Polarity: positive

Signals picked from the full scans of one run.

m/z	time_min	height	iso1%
101.075	16.45	1.5e2	-
592.535	16.45	9.4e1	-
612.140	16.46	2.0e2	-
813.437	16.48	9.3e1	-
324.312	16.53	2.3e2	-
594.545	16.53	8.6e1	-
606.544	16.56	8.7e1	-
592.534	16.57	8.6e1	-
413.238	16.66	1.3e3	33
391.261	16.66	5.9e2	30
803.478	16.66	3.4e2	57
149.025	16.66	1.7e2	-
393.274	16.68	3.3e2	28
606.550	16.77	9.0e1	-
541.081	16.79	1.0e3	55
550.144	16.79	1.6e2	55
519.104	16.79	1.1e2	-
564.162	16.79	9.1e1	-
536.123	16.80	2.0e3	53
540.121	16.80	1.4e2	-
957.475	16.96	1.5e2	63
341.512	16.99	1.3e2	-
342.030	16.99	9.8e1	-
675.617	17.00	5.7e3	50
338.859	17.00	2.0e3	-
340.361	17.00	1.4e3	-
339.114	17.00	1.2e3	-
340.010	17.00	1.2e3	-
338.755	17.00	1.1e3	-
321.296	17.00	9.1e2	-
340.762	17.00	8.0e2	-
406.300	17.00	7.3e2	26
339.634	17.00	6.8e2	-
341.282	17.00	4.8e2	-
340.150	17.00	4.8e2	-
340.908	17.00	4.2e2	-
340.256	17.00	3.9e2	-
322.304	17.00	2.7e2	-
339.496	17.00	2.4e2	-
360.307	17.00	2.0e2	-
374.286	17.00	1.0e2	29
613.443	17.00	9.8e1	-
341.887	17.00	8.5e1	-
376.301	17.00	8.4e1	29
341.143	17.01	4.0e2	-
338.989	17.01	3.1e2	-
339.778	17.01	2.9e2	-
697.601	17.01	2.3e2	40
266.163	17.01	2.2e2	-
228.191	17.01	2.1e2	-
340.515	17.01	2.1e2	-
340.642	17.01	1.4e2	-
303.292	17.01	1.2e2	-
649.605	17.01	1.1e2	68
338.039	17.01	8.8e1	-
959.483	17.02	1.3e3	55
312.310	17.02	5.2e2	24
250.169	17.02	4.2e2	18
954.528	17.02	2.0e2	70
1027.474	17.03	1.0e2	55
933.427	17.04	1.3e2	-
933.440	17.05	1.2e2	58
893.402	17.05	8.8e1	51
636.583	17.06	9.0e1	-
580.531	17.07	1.0e2	-
648.585	17.07	9.1e1	-
419.291	17.08	1.8e2	30
590.526	17.08	8.4e1	-
582.546	17.09	8.4e1	44
685.381	17.11	5.1e2	46
763.455	17.11	2.2e2	-
708.461	17.11	2.0e2	49
663.410	17.11	1.8e2	-
694.439	17.11	9.2e1	64
620.565	17.11	9.2e1	-
596.563	17.11	8.4e1	-
750.460	17.12	7.1e2	49
764.476	17.12	4.0e2	49
694.448	17.12	1.1e2	56
709.456	17.12	1.0e2	-
764.469	17.12	3.8e2	51
663.400	17.12	1.6e2	-
419.295	17.13	1.3e2	-
606.548	17.13	1.1e2	-
608.562	17.14	1.1e2	-
632.559	17.15	9.2e1	-
622.577	17.16	1.1e2	-
564.507	17.16	8.7e1	-
622.569	17.17	1.2e2	-
441.270	17.17	2.7e2	-
594.544	17.17	1.2e2	62
650.596	17.18	8.9e1	-
590.513	17.19	8.6e1	-
618.546	17.20	1.0e2	-
421.305	17.22	1.0e2	-
662.603	17.22	9.9e1	-
592.535	17.23	1.2e2	-
608.565	17.24	1.3e2	-
578.520	17.24	9.4e1	-
634.577	17.25	1.1e2	-
